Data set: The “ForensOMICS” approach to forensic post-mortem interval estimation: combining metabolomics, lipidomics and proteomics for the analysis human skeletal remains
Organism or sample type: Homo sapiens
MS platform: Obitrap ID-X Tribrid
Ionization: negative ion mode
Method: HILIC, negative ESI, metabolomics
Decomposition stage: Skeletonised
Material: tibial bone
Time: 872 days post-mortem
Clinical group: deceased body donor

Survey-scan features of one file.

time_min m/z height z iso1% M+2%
4.00 511.3625 5.6e4 - - -
4.00 573.4177 5.5e4 1 34 -
4.01 655.4355 2.6e5 1 46 10
4.01 523.3778 7.8e4 1 44 -
4.01 614.4441 5.1e4 - - -
4.02 587.4295 1.5e5 - - -
4.02 745.6113 1.0e5 1 64 -
4.02 1001.6289 5.8e4 1 77 -
4.03 669.5039 2.5e5 1 51 13
4.03 423.3096 1.3e5 1 43 45
4.03 717.4683 1.3e5 1 47 18
4.03 679.4534 1.3e5 1 46 -
4.03 971.7016 1.3e5 - - -
4.03 637.4778 1.2e5 - - -
4.03 456.3461 1.0e5 1 43 -
4.03 623.4149 9.1e4 - - -
4.04 1089.6216 1.2e5 1 51 -
4.05 831.5496 7.0e4 - - -
4.05 588.4330 6.2e4 - - -
4.06 459.3250 2.6e5 1 30 -
4.06 599.4100 2.1e5 1 55 -
4.06 437.3406 1.6e5 1 35 -
4.06 508.4719 6.3e4 - - -
4.06 638.4812 5.6e4 - - -
4.06 478.3643 5.3e4 - - -
4.07 768.5532 2.4e5 1 24 -
4.07 1087.6215 2.2e5 1 83 -
4.07 718.0581 1.0e5 - - -
4.07 729.0563 9.3e4 - - -
4.08 835.5076 2.5e5 1 43 -
4.08 1097.6498 2.5e5 1 66 -
4.08 823.4498 1.9e5 1 46 17
4.08 736.5024 1.6e5 1 53 -
4.08 1076.6684 1.5e5 1 30 -
4.08 757.4457 1.4e5 1 32 82
4.08 789.5022 1.3e5 1 51 -
4.08 889.5905 1.2e5 1 59 -
4.08 972.7044 1.2e5 1 38 -
4.08 674.5011 1.1e5 1 37 -
4.08 859.4996 9.8e4 1 58 -
4.08 784.5176 4.7e4 - - -
4.10 644.4540 9.5e4 1 50 -
4.11 723.5852 1.5e5 - - -
4.11 651.4938 5.8e4 1 54 -
4.11 849.4650 5.1e4 - - -
4.11 521.4554 4.9e4 - - -
4.11 927.4858 4.7e4 - - -
4.15 1167.9564 3.0e5 1 66 37
4.15 510.3700 2.1e5 1 30 -
4.15 1075.6652 2.0e5 - - -
4.15 793.5662 1.4e5 1 62 -
4.15 549.4868 1.2e5 - - -
4.15 545.5032 8.2e4 1 49 -
4.15 861.5219 6.3e4 - - -
4.15 976.6846 5.7e4 - - -
4.15 630.4746 5.5e4 - - -
4.15 1036.6979 5.3e4 - - -
4.16 612.4279 2.2e5 1 42 -
4.16 505.3307 1.0e5 - - -
4.16 495.4401 1.0e5 1 39 -
4.16 843.5489 6.4e4 1 50 -
4.18 768.5375 9.9e4 - - -
4.18 1092.6565 9.0e4 - - -
4.18 996.6756 7.9e4 - - -
4.18 1135.6658 6.6e4 - - -
4.18 531.4011 5.6e4 1 43 -
4.19 1038.6785 1.9e5 1 66 -
4.19 1170.6886 1.0e5 1 33 -
4.19 975.6826 9.4e4 - - -
4.19 650.4594 7.0e4 1 54 -
4.19 523.3621 6.6e4 - - -
4.19 985.6436 6.3e4 - - -
4.19 795.6871 6.2e4 - - -
4.19 1015.8368 5.3e4 1 76 -
4.19 1039.6164 1.9e5 1 85 -
4.19 1025.5852 1.5e5 1 64 61
4.19 808.5340 7.9e4 - - -
4.19 990.6084 4.7e4 - - -
4.20 1063.6639 2.2e5 1 69 -
4.20 1080.6545 1.2e5 - - -
4.20 995.6721 1.1e5 - - -
4.20 1136.6667 6.6e4 - - -
4.20 1093.6574 6.3e4 1 69 -
4.20 820.1840 6.0e4 - - -
4.20 557.3421 5.7e4 - - -
4.20 1042.6195 5.5e4 - - -
4.21 803.1939 3.1e5 1 69 62
4.21 537.4869 3.1e5 1 43 8
4.21 1169.6851 1.3e5 - - -
4.21 1123.6632 1.1e5 1 84 47
4.21 1052.6055 8.6e4 - - -
4.21 654.3298 7.4e4 1 33 -
4.21 1177.6417 6.4e4 1 83 -
4.21 495.3678 6.3e4 - - -
4.21 1140.6558 6.1e4 1 60 -
4.21 1103.6016 5.0e4 1 74 -
4.22 1113.6368 1.6e5 1 86 64
4.22 576.4363 1.2e5 - - -
4.23 775.5571 2.4e5 - - -
4.23 600.4646 1.6e5 1 42 -
4.23 765.5286 8.4e4 - - -
4.23 1091.6537 5.0e4 - - -
4.23 1159.8936 4.8e4 - - -
4.24 1114.7340 8.3e4 - - -
4.24 989.6061 8.1e4 - - -
4.24 867.6031 6.1e4 - - -
4.24 1129.9409 4.8e4 1 103 -
4.25 1003.8365 1.5e5 1 65 -
4.25 1104.7050 1.4e5 1 75 57
4.25 986.7209 9.7e4 - - -
4.25 845.5645 6.2e4 1 54 -
4.26 849.5233 1.7e5 1 52 -
4.26 531.4377 1.5e5 1 37 -
4.26 771.4611 1.0e5 - - -
4.26 605.4430 7.0e4 1 46 -
4.27 782.5689 1.7e5 1 41 -
4.27 1068.7287 1.3e5 1 72 27
4.27 837.4652 1.2e5 1 55 -
4.27 773.4591 1.1e5 1 42 -
4.27 1029.8521 1.0e5 1 51 -
4.27 803.5184 9.5e4 1 49 -
4.27 781.4840 7.6e4 1 74 -
4.27 743.2394 7.1e4 - - -
4.27 1115.7377 5.8e4 - - -
4.27 656.4906 5.5e4 - - -
4.27 798.5321 4.9e4 - - -
4.27 1048.7034 4.9e4 - - -
4.28 985.7170 1.1e5 - - -
4.28 903.6061 8.4e4 1 58 36
4.28 873.5155 7.7e4 1 37 -
4.28 655.3874 6.0e4 - - -
4.28 751.5192 5.7e4 - - -
4.29 1090.9135 1.1e5 1 49 -
4.30 541.4817 1.2e5 1 49 -
4.30 1131.9555 1.0e5 1 76 32
4.30 642.4751 6.4e4 - - -
4.31 880.5397 1.1e5 - - -
4.32 1089.9095 1.9e5 - - -
4.32 929.6224 6.4e4 - - -
4.33 807.5822 2.2e5 - - -
4.33 1158.9744 7.1e4 - - -
4.33 656.4513 4.7e4 1 64 -
4.34 628.4590 2.1e5 1 40 -
4.34 1101.9096 1.8e5 1 93 37
4.34 833.5502 1.4e5 - - -
4.34 799.4756 6.5e4 - - -
4.34 881.5405 6.0e4 - - -
4.35 618.4750 2.2e5 1 38 12
4.35 557.4168 1.0e5 1 30 -
4.35 875.5382 9.6e4 1 52 -
4.35 863.4804 7.7e4 1 66 -
4.35 821.7027 5.5e4 - - -
4.35 857.5638 1.1e5 1 48 -
4.35 1087.6224 6.6e4 1 60 -
4.36 808.5856 1.1e5 - - -
4.36 797.4768 5.3e4 - - -
4.37 721.5122 7.8e4 1 46 -
4.38 1115.9252 1.6e5 1 59 -
4.38 719.4810 9.8e4 1 37 -
4.38 559.5188 6.7e4 - - -
4.38 829.5337 6.5e4 - - -
4.38 1011.7313 6.4e4 - - -
4.38 1047.7028 5.8e4 - - -
4.38 824.5476 4.6e4 - - -
4.39 1025.6055 2.0e5 - - -
4.39 535.4712 1.3e5 1 46 -
4.39 1052.6253 1.3e5 - - -
4.39 451.4137 1.2e5 - - -
4.39 1090.6839 7.9e4 - - -
4.39 1062.6495 5.7e4 - - -
4.39 674.4797 5.3e4 - - -
4.40 507.3672 1.6e5 1 28 -
4.42 398.3702 1.8e5 - - -
4.42 756.5613 1.4e5 1 54 15
4.42 1026.6088 1.4e5 1 78 36
4.42 1036.6367 8.7e4 - - -
4.43 1053.6333 2.3e5 1 54 51
4.43 459.3249 2.2e5 1 33 -
4.43 645.4593 1.4e5 1 42 -
4.43 1051.6247 1.3e5 - - -
4.43 1089.6802 9.0e4 - - -
4.43 611.4977 5.8e4 1 53 -
4.44 1081.6536 1.2e5 1 52 -
4.44 779.4959 8.1e4 - - -
4.44 1076.6623 7.4e4 - - -
4.44 789.5380 6.7e4 1 50 27
4.45 632.4906 2.8e5 1 43 -
4.45 1063.6606 9.9e4 - - -
4.45 605.4036 7.5e4 - - -
4.45 661.4660 6.9e4 1 56 -
4.45 788.5528 5.2e4 - - -
4.45 791.5779 4.8e4 - - -
4.46 761.4558 6.4e4 1 71 -
4.47 779.5441 1.8e5 - - -
4.48 705.4687 2.3e5 1 41 -
4.48 1049.6306 2.1e5 1 69 -
4.48 1111.6433 1.2e5 1 61 -
4.48 665.4850 9.0e4 1 46 -
4.48 1064.6647 6.3e4 - - -
4.48 633.4348 5.8e4 - - -
4.48 1065.6369 1.8e5 - - -
4.48 561.4863 1.4e5 - - -
4.48 903.5486 9.6e4 1 73 -
4.48 1137.6587 8.8e4 1 76 65
4.48 806.5626 6.4e4 - - -
4.48 1121.6699 5.6e4 1 80 -
4.50 1069.6376 5.9e4 - - -
4.51 539.4661 1.6e5 1 37 -
4.52 819.5488 1.3e5 1 45 17
4.53 536.5028 2.8e5 1 43 7
4.53 390.8898 7.0e4 - - -
4.54 631.3871 7.0e4 - - -
4.54 643.4203 6.7e4 1 41 -
4.54 986.6138 5.2e4 - - -
4.55 1104.7046 2.7e5 1 71 57
4.55 368.0814 2.1e5 1 18 -
4.55 1068.7278 1.5e5 1 66 25
4.55 1131.7236 1.4e5 1 64 31
4.55 657.4028 1.3e5 - - -
4.55 741.5268 1.1e5 1 52 53
4.55 612.4643 9.1e4 1 33 -
4.55 445.2583 8.6e4 - - -
4.55 818.6519 5.5e4 1 64 -
4.56 751.5560 1.9e5 1 43 10
4.56 554.3676 5.7e4 1 37 -
4.56 1101.6363 5.5e4 1 73 52
4.57 639.4931 1.6e5 1 41 -
4.57 1114.7345 9.4e4 1 61 25
4.57 1130.7211 7.3e4 - - -
4.58 564.4611 1.6e5 1 39 -
4.58 593.4037 8.5e4 1 53 -
4.58 799.5661 7.1e4 1 54 31
4.58 453.3929 6.6e4 - - -
4.60 646.5056 7.7e4 - - -
4.60 588.8953 6.2e4 - - -
4.61 581.5126 2.3e5 1 43 10
4.61 719.4843 1.5e5 1 45 16
4.61 647.5090 5.2e4 - - -
4.61 475.3410 4.9e4 - - -
4.62 1039.6206 2.8e5 1 67 52
4.62 1066.6395 1.6e5 - - -
4.62 647.4746 1.4e5 1 28 -
4.62 1075.6597 9.9e4 - - -
4.62 607.3272 4.8e4 - - -
4.63 447.3463 5.8e4 1 34 -
4.65 469.3780 1.7e5 1 34 -
4.65 619.3072 1.3e5 1 50 16
4.65 522.3206 9.9e4 1 35 -
4.65 1163.6265 4.8e4 1 70 -
4.66 1025.6742 2.0e5 1 76 62
4.66 562.5182 1.9e5 1 35 -
4.66 1067.6417 1.3e5 - - -
4.66 587.4326 9.9e4 1 38 -
4.66 1052.6942 5.8e4 1 58 -
4.66 739.5856 5.5e4 1 50 -
4.67 1035.7030 2.8e5 1 68 22
4.67 559.5185 2.6e5 - - -
4.67 603.4834 1.5e5 - - -
4.68 477.4294 7.7e4 - - -
4.68 630.4752 6.7e4 - - -
4.68 600.4646 6.4e4 1 43 -
4.68 1009.6872 6.2e4 1 68 -
4.70 642.4747 2.2e5 - - -
4.70 560.5219 1.1e5 - - -
4.70 807.5004 6.0e4 1 53 23
4.70 665.5089 5.1e4 - - -
4.71 382.3097 3.0e5 1 29 -
4.71 705.5161 1.5e5 1 41 -
4.71 392.2789 6.3e4 1 29 -
4.73 643.4782 1.0e5 - - -
4.73 589.4481 7.5e4 1 33 -
4.73 614.4798 5.9e4 - - -
4.74 1177.6420 2.8e5 1 73 35
4.74 563.5017 8.0e4 1 45 -
4.75 1106.6713 2.1e5 1 62 -
4.75 644.4898 1.8e5 1 38 -
4.75 1017.6593 8.2e4 1 75 -
4.75 1043.6746 6.5e4 1 59 23
4.75 1157.6707 6.4e4 1 77 35
4.77 611.4995 5.9e4 1 36 -
4.78 614.3993 6.2e4 1 43 -
4.79 625.4305 2.4e5 1 43 -
4.79 597.4099 9.3e4 - - -
4.79 606.4145 5.8e4 - - -
4.80 537.4866 5.5e4 - - -
4.80 472.3988 4.9e4 1 35 -
4.81 730.5100 1.0e5 1 47 15
4.81 795.4995 6.2e4 1 47 -
4.82 741.5275 1.8e5 1 51 37
4.82 552.4614 1.4e5 1 42 -
4.82 865.5326 1.3e5 1 45 26
4.83 1145.7396 3.0e5 1 71 26
4.83 844.6671 1.6e5 1 61 19
4.83 1196.7363 1.1e5 1 66 24
4.83 625.5135 1.0e5 - - -
4.83 1167.7613 7.7e4 1 55 -
4.83 1155.7679 5.5e4 1 26 -
4.84 1047.7030 6.1e4 1 69 50
4.85 794.5620 1.2e5 1 41 -
4.85 1108.7599 7.5e4 1 72 -
4.85 1037.6764 4.6e4 - - -
4.85 767.5429 2.9e5 1 66 43
4.85 658.5062 2.2e5 1 45 -
4.85 891.5490 1.6e5 - - -
4.85 646.5060 1.5e5 1 41 -
4.85 1144.7360 1.3e5 - - -
4.85 1154.7645 8.7e4 - - -
4.85 626.5169 5.6e4 - - -
4.85 816.5833 4.9e4 1 63 -
4.88 546.3780 8.2e4 1 36 -
4.88 610.5027 6.9e4 - - -
4.88 779.5787 6.7e4 - - -
4.89 621.3439 2.7e5 1 43 16
4.89 735.5267 2.2e5 1 44 -
4.89 851.5182 2.1e5 1 54 19
4.89 1137.6810 2.1e5 1 65 29
4.89 802.5672 1.3e5 - - -
4.89 663.5659 1.2e5 1 47 -
4.89 805.5264 1.1e5 1 41 -
4.89 575.3541 1.1e5 1 32 -
4.89 1154.6711 7.9e4 1 67 -
4.89 845.5589 7.2e4 - - -
4.89 1157.9713 7.1e4 1 93 39
4.89 901.7826 6.4e4 1 63 -
4.89 767.5046 6.0e4 1 47 -
4.89 776.5512 5.7e4 - - -
4.89 589.4483 5.0e4 - - -
4.90 1111.6654 3.0e5 1 69 28
4.90 453.4294 9.1e4 1 39 -
4.90 717.5501 7.5e4 1 36 -
4.90 771.6877 5.7e4 1 73 -
4.90 1021.6876 5.0e4 1 94 -
4.92 654.4201 6.0e4 - - -
4.93 780.5455 3.0e5 1 48 14
4.93 878.5354 2.2e5 1 41 10
4.93 525.4505 2.1e5 1 39 -
4.93 831.5437 1.8e5 1 54 -
4.93 396.2889 1.7e5 1 33 -
4.93 505.3305 1.0e5 1 40 -
4.93 833.5153 5.9e4 1 61 -
4.94 1091.6726 1.1e5 1 52 -
4.94 656.4906 1.0e5 - - -
4.94 474.3393 5.9e4 - - -
4.95 627.4008 6.8e4 1 59 47
4.95 826.5692 6.6e4 - - -
4.97 789.4820 7.6e4 1 44 -
4.98 1063.6465 2.3e5 1 73 46
4.98 721.4948 1.9e5 1 39 -
4.98 595.4193 1.9e5 1 40 -
4.98 1032.6794 8.3e4 1 38 -
4.98 1025.6756 7.0e4 - - -
4.98 1171.6861 6.6e4 1 80 -
4.98 607.4193 6.2e4 1 36 -
4.99 1120.6888 2.0e5 1 71 30
4.99 1035.7032 1.4e5 - - -
4.99 793.5117 6.7e4 - - -
4.99 1145.6674 5.5e4 1 61 -
5.00 1116.6943 4.8e4 1 61 -
5.01 619.4191 7.4e4 1 44 -
5.01 1057.6908 6.8e4 1 74 -
5.02 649.4905 1.0e5 1 36 -
5.03 1031.6748 1.1e5 - - -
5.03 862.6778 7.4e4 1 60 -
5.03 878.5737 6.8e4 1 62 -
5.03 1194.6654 5.5e4 - - -
5.03 683.5386 5.1e4 - - -
5.04 602.4799 1.6e5 1 43 -
5.04 1051.7173 1.4e5 - - -
5.04 822.5192 5.6e4 1 38 -
5.05 745.5000 2.3e5 1 43 19
5.05 761.5422 5.8e4 - - -
5.05 645.4943 5.5e4 - - -
5.05 395.2639 5.3e4 - - -
5.06 682.5352 1.4e5 - - -
5.06 1009.6874 6.5e4 1 59 -
5.08 789.5719 2.3e5 - - -
5.08 644.4910 1.4e5 - - -
5.08 880.5877 1.2e5 1 48 -
5.08 779.5425 7.6e4 - - -
5.08 655.4230 6.9e4 - - -
5.08 547.4379 6.3e4 1 31 -
5.08 679.5239 6.1e4 1 47 -
5.08 775.4719 5.8e4 1 56 -
5.08 395.3876 5.0e4 - - -
5.08 806.5574 4.7e4 - - -
5.09 1024.6991 1.3e5 1 47 -
5.09 821.5156 1.2e5 - - -
5.09 575.4659 8.0e4 1 40 -
5.09 943.5724 5.7e4 1 52 -
5.10 589.4485 2.2e5 1 37 -
5.12 474.3569 8.2e4 1 34 -
5.14 1141.6678 2.9e5 1 93 -
5.14 790.5692 2.2e5 1 49 -
5.14 573.4535 6.6e4 - - -
5.14 1168.6861 5.0e4 1 84 41
5.14 506.3960 4.9e4 - - -
5.14 813.4901 4.8e4 1 54 -
5.14 877.4967 4.6e4 1 62 -
5.15 1151.6967 2.1e5 1 88 33
5.15 705.5492 1.1e5 1 59 -
